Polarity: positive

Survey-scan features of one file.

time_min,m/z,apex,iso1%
15.15,630.607,2.4e1,-
15.15,548.534,3.8e1,-
15.15,646.640,3.3e1,-
15.15,532.498,2.8e1,-
15.15,554.569,2.7e1,-
15.15,113.968,2.0e1,-
15.15,470.478,1.7e1,-
15.15,568.474,1.2e1,-
15.16,245.886,5.6e1,22
15.16,512.527,3.8e1,-
15.16,114.019,3.0e1,-
15.16,551.541,2.3e1,-
15.16,567.570,2.2e1,-
15.16,111.282,1.5e1,-
15.17,506.479,3.1e1,-
15.17,616.590,2.5e1,-
15.17,587.534,1.2e1,-
15.17,511.416,1.1e1,-
15.17,391.286,1.1e1,-
15.18,165.993,4.8e1,-
15.18,453.790,3.2e1,-
15.18,664.681,2.8e1,-
15.18,286.921,2.3e1,-
15.18,563.549,2.3e1,-
15.19,524.524,3.9e1,-
15.19,614.557,2.9e1,-
15.19,537.533,2.6e1,-
15.19,156.996,2.4e1,-
15.19,607.616,2.2e1,-
15.19,112.968,1.0e1,-
15.20,568.599,3.2e1,-
15.20,577.561,2.7e1,-
15.20,539.538,2.2e1,-
15.20,492.451,1.6e1,-
15.20,622.644,4.2e1,-
15.20,505.270,3.9e1,-
15.20,618.609,3.8e1,-
15.20,509.492,1.9e1,-
15.20,589.546,1.8e1,-
15.20,556.595,1.6e1,-
15.20,454.442,1.3e1,-
15.21,510.513,4.9e1,-
15.21,146.980,2.6e1,-
15.21,927.242,1.5e1,-
15.21,136.030,9.1e0,-
15.22,536.530,5.8e1,-
15.22,524.534,4.9e1,-
15.22,592.592,4.2e1,-
15.22,633.635,2.2e1,-
15.22,452.413,1.8e1,-
15.22,555.571,1.1e1,-
15.23,145.958,4.9e1,-
15.23,552.554,4.8e1,-
15.23,580.596,4.5e1,-
15.23,582.604,4.1e1,31
15.23,138.983,3.9e1,-
15.23,560.535,3.4e1,-
15.23,110.021,3.3e1,-
15.23,565.558,2.6e1,-
15.23,551.553,2.1e1,-
15.23,456.460,1.5e1,-
15.23,149.028,1.2e1,-
15.23,102.095,1.1e1,-
15.23,302.896,1.0e1,-
15.24,648.657,4.4e1,-
15.24,606.602,4.4e1,-
15.24,284.915,4.3e1,-
15.24,465.280,4.0e1,-
15.24,241.889,2.6e1,-
15.25,145.961,5.0e1,-
15.25,632.636,3.6e1,-
15.25,553.568,2.6e1,-
15.25,587.542,1.7e1,-
15.25,445.328,1.4e1,-
15.25,663.462,1.2e1,-
15.26,538.549,4.9e1,-
15.26,284.922,4.2e1,-
15.26,595.606,2.7e1,-
15.26,521.494,2.4e1,-
15.26,246.886,1.7e1,-
15.26,533.497,1.7e1,-
15.26,559.519,1.6e1,-
15.26,714.697,1.3e1,-
15.26,101.510,4.6e1,-
15.26,590.580,4.2e1,-
15.26,138.981,3.7e1,-
15.26,636.658,3.5e1,-
15.26,602.580,3.2e1,-
15.26,575.540,2.8e1,-
15.26,422.381,1.7e1,-
15.26,665.681,1.6e1,-
15.26,137.969,1.3e1,-
15.27,576.557,4.8e1,-
15.27,574.546,4.3e1,-
15.27,630.592,3.0e1,-
15.27,715.208,2.7e1,-
15.27,558.526,2.4e1,-
15.27,664.673,2.2e1,-
15.27,663.684,2.0e1,-
15.27,631.597,2.0e1,-
15.27,615.577,1.8e1,-
15.27,102.509,1.5e1,-
15.27,105.956,1.1e1,-
15.27,102.131,1.0e1,-
15.27,215.897,1.0e1,-
15.28,620.621,5.2e1,-
15.28,548.532,4.8e1,-
15.28,592.586,4.4e1,-
15.28,608.624,3.8e1,-
15.28,593.601,3.3e1,-
15.28,480.455,2.8e1,-
15.28,244.890,2.1e1,-
15.28,182.200,1.8e1,-
15.28,612.557,1.6e1,-
15.29,550.550,5.4e1,-
15.29,578.569,4.6e1,-
15.29,223.994,4.4e1,-
15.29,142.992,4.2e1,-
15.29,604.590,3.7e1,-
15.29,506.475,2.8e1,-
15.29,539.209,2.7e1,-
15.29,656.628,2.5e1,-
15.29,714.697,1.3e1,-
15.30,507.284,4.7e1,-
15.30,167.988,1.9e1,-
15.30,504.464,1.8e1,-
15.30,466.272,1.7e1,-
15.30,547.495,1.6e1,-
15.30,514.550,1.6e1,-
15.30,681.720,1.1e1,-
15.31,538.540,5.7e1,-
15.31,616.601,3.4e1,-
15.31,637.661,2.8e1,-
15.31,498.507,2.5e1,-
15.31,589.559,2.1e1,-
15.31,690.707,2.1e1,-
15.31,187.996,1.1e1,-
15.31,207.016,9.7e0,-
15.31,579.577,3.3e1,-
15.31,494.481,3.2e1,-
15.31,600.560,2.4e1,-
15.31,481.326,1.8e1,-
15.32,554.570,5.2e1,-
15.32,522.514,5.1e1,-
15.32,245.886,4.9e1,-
15.32,581.585,3.3e1,-
15.32,441.329,2.5e1,-
15.32,704.724,1.9e1,-
15.32,530.474,1.9e1,-
15.32,356.828,1.6e1,-
15.32,111.279,1.3e1,-
15.33,496.491,4.8e1,-
15.33,546.516,3.2e1,-
15.33,484.490,2.8e1,-
15.33,642.613,2.5e1,-
15.33,466.285,1.4e1,-
15.33,571.482,1.4e1,-
15.33,371.113,1.1e1,-
15.34,580.590,5.4e1,-
15.34,586.539,3.2e1,-
15.34,338.341,2.9e1,-
15.34,484.508,2.3e1,-
15.34,521.498,1.9e1,-
15.34,641.612,1.6e1,-
15.35,662.681,3.3e1,-
15.35,635.642,3.1e1,-
15.35,595.609,2.9e1,-
15.35,555.579,2.3e1,-
15.35,100.963,2.3e1,-
15.35,101.969,2.0e1,-
15.35,542.566,1.5e1,-
15.35,673.650,1.5e1,-
15.35,705.735,1.5e1,-
15.36,186.989,5.4e1,-
15.36,664.690,3.1e1,-
15.36,623.641,2.8e1,-
15.37,605.600,3.2e1,-
15.37,615.572,2.0e1,-
15.37,113.522,1.9e1,-
15.37,742.732,1.3e1,-
15.37,472.497,1.1e1,-
15.37,105.957,9.1e0,-
15.37,453.796,3.0e1,-
15.37,715.209,1.5e1,-
15.37,415.302,1.2e1,-
15.37,172.994,8.1e0,-
15.38,609.628,3.5e1,-
15.38,688.686,3.0e1,-
15.38,611.653,2.4e1,-
15.38,541.559,2.1e1,-
15.38,675.673,1.5e1,-
15.38,519.494,1.3e1,-
15.39,622.632,5.6e1,-
15.39,590.573,4.8e1,-
15.39,616.600,4.6e1,-
15.39,512.531,3.9e1,49
15.39,624.651,3.6e1,-
15.39,563.546,3.0e1,-
15.39,525.527,2.7e1,-
15.39,684.653,2.2e1,-
15.39,518.480,2.0e1,-
15.39,698.662,1.8e1,-
15.39,744.743,1.2e1,-
15.40,534.520,4.4e1,50
15.40,338.354,4.1e1,-
15.40,506.264,1.4e1,-
15.40,113.966,1.2e1,-
15.40,422.377,1.2e1,-
15.40,669.594,1.0e1,-
15.41,145.960,5.2e1,-
15.41,660.663,3.7e1,-
15.41,535.524,2.9e1,-
15.41,639.652,2.4e1,-
15.41,570.496,2.2e1,-
15.41,244.890,1.7e1,-
15.41,714.706,1.7e1,-
15.41,136.030,1.4e1,-
15.42,562.545,5.9e1,-
15.42,650.669,4.7e1,-
15.42,313.276,4.1e1,-
15.42,520.496,3.7e1,-
15.42,649.658,2.8e1,-
15.42,583.619,2.0e1,-
15.42,657.630,1.8e1,-
15.42,183.961,1.1e1,-
15.42,394.347,1.0e1,-
15.42,548.528,4.7e1,-
15.42,447.257,3.9e1,-
15.42,574.543,3.6e1,-
15.42,676.677,3.6e1,-
15.42,138.980,3.3e1,-
15.42,537.530,3.2e1,-
15.42,103.960,2.2e1,-
15.42,519.479,2.1e1,-
15.42,313.911,1.7e1,-
15.42,689.695,1.3e1,-
15.42,101.963,1.3e1,-
15.42,137.967,1.2e1,-
15.43,496.498,3.2e1,-
15.43,506.483,3.2e1,-
15.43,241.896,2.2e1,-
15.43,483.475,1.2e1,-
15.44,186.984,5.4e1,-
15.44,546.509,3.4e1,-
15.44,619.610,3.1e1,-
15.44,518.488,2.6e1,-
15.44,147.957,1.7e1,-
15.44,495.481,1.6e1,-
15.45,576.566,5.7e1,-
15.45,313.270,5.1e1,-
15.45,338.346,4.1e1,-
15.45,680.684,2.8e1,-
15.45,647.643,2.7e1,-
15.45,311.258,2.1e1,-
15.45,188.986,1.0e1,-
15.46,576.556,5.8e1,-
15.46,540.553,5.4e1,-
15.46,634.642,5.3e1,-
15.46,594.612,5.0e1,-
15.46,223.992,4.6e1,-
15.46,142.996,4.0e1,-
15.46,607.606,3.3e1,-
15.46,661.655,2.8e1,-
15.46,541.587,1.5e1,-
15.47,550.551,6.2e1,53
15.47,618.611,4.1e1,-
15.47,537.537,3.0e1,-
15.47,670.639,2.4e1,-
15.48,534.506,4.5e1,-
15.48,591.582,3.7e1,-
15.48,644.618,3.2e1,-
15.48,532.500,2.9e1,-
15.48,539.203,2.6e1,111
15.48,575.553,2.5e1,-
15.48,697.671,1.4e1,-
15.48,247.878,1.0e1,-
15.48,526.543,5.1e1,-
15.48,465.273,3.7e1,-
15.48,549.534,3.6e1,-
15.48,631.624,2.3e1,-
15.48,508.286,1.3e1,-
15.49,580.588,5.6e1,-
15.49,596.623,5.4e1,-
15.49,604.589,5.1e1,-
15.49,662.667,4.5e1,-
15.49,223.996,4.4e1,-
15.49,142.993,3.5e1,-
15.49,658.630,3.3e1,-
15.49,138.985,3.1e1,-
15.49,563.551,3.1e1,-
15.49,637.638,2.7e1,-
15.49,676.692,2.5e1,-
15.49,692.692,2.3e1,-
15.49,468.456,2.2e1,-
15.49,485.505,1.2e1,-
15.50,522.513,5.4e1,-
15.50,313.273,4.1e1,-
15.50,666.692,2.7e1,-
15.50,669.601,1.7e1,-
15.50,183.965,1.1e1,-
15.51,548.528,6.4e1,-
15.51,660.654,4.4e1,-
15.51,605.590,4.1e1,-
15.51,487.369,1.7e1,-
15.51,124.973,1.4e1,-
15.52,338.355,5.5e1,-
15.52,521.499,2.5e1,-
15.52,217.113,1.2e1,-
15.52,726.710,1.1e1,-
15.52,736.727,1.0e1,-
15.53,540.560,5.8e1,-
15.53,632.622,5.0e1,-
15.53,618.613,4.2e1,-
15.53,577.560,3.9e1,-
15.53,558.498,2.3e1,-
15.53,302.902,1.7e1,-
15.53,496.491,3.4e1,-
15.53,506.488,3.3e1,-
15.53,535.507,2.5e1,-
15.53,665.684,2.5e1,-
15.53,718.729,1.9e1,-
15.54,524.525,6.4e1,-
15.54,590.581,5.5e1,-
15.54,508.493,3.8e1,-
15.54,484.497,3.0e1,-
15.54,544.503,2.6e1,-
15.54,497.498,2.2e1,-
15.54,466.442,1.8e1,-
15.54,443.342,1.2e1,-
15.54,137.972,1.2e1,-
15.55,588.556,4.9e1,-
15.55,525.536,2.9e1,-
15.55,514.547,2.2e1,-
15.55,286.914,1.8e1,-
15.55,103.964,1.7e1,-
15.55,557.484,1.0e1,-
15.56,510.509,6.1e1,28
15.56,610.630,5.6e1,-
15.56,546.510,3.9e1,-
15.56,630.611,3.7e1,-
15.56,453.798,3.2e1,-
15.56,498.507,3.2e1,-
15.56,125.974,1.2e1,-
15.57,650.668,5.5e1,-
15.57,506.478,2.9e1,-
15.57,573.519,2.1e1,-
15.57,730.729,1.9e1,-
15.57,718.713,1.8e1,-
15.57,729.731,1.3e1,-
15.57,746.581,1.3e1,-
15.58,537.533,3.4e1,-
15.58,619.610,3.5e1,-
15.58,649.643,2.8e1,-
15.58,465.263,2.2e1,-
15.58,497.487,1.8e1,-
15.58,504.470,1.7e1,-
15.58,679.728,1.6e1,-
15.59,494.481,4.5e1,-
15.59,638.671,4.0e1,-
15.59,549.529,3.4e1,-
15.59,521.512,1.9e1,-
15.59,506.258,1.4e1,-
15.60,588.567,4.5e1,-
15.60,625.659,3.8e1,-
15.60,635.630,3.5e1,-
15.60,656.599,3.3e1,-
15.60,637.650,3.2e1,-
15.60,146.985,3.0e1,-
15.60,182.194,2.1e1,-
15.60,710.662,1.5e1,-
15.60,491.453,1.0e1,-
15.61,536.528,6.0e1,-
15.61,554.566,5.7e1,-
15.61,567.577,4.5e1,-
15.61,553.557,4.3e1,-
15.61,508.500,4.0e1,-
15.61,927.263,2.1e1,-
15.62,603.579,3.0e1,-
15.62,470.471,2.2e1,-
15.62,241.892,1.0e1,-
15.63,534.515,5.1e1,-
15.63,593.595,4.9e1,-
15.63,646.642,4.4e1,-
15.63,605.596,4.2e1,-
15.63,498.513,3.6e1,-
15.63,611.641,2.2e1,-
15.63,665.690,2.0e1,-
15.63,480.450,1.7e1,-
15.63,156.996,1.4e1,-
15.63,167.995,1.2e1,-
15.64,621.626,4.2e1,-
15.64,645.641,2.4e1,-
15.64,613.573,1.8e1,-
15.64,505.454,1.1e1,-
15.64,112.117,8.5e0,-
15.64,507.279,3.6e1,-
15.64,555.577,3.0e1,-
15.64,726.681,1.9e1,-
15.65,618.608,6.3e1,-
15.65,407.342,4.8e1,-
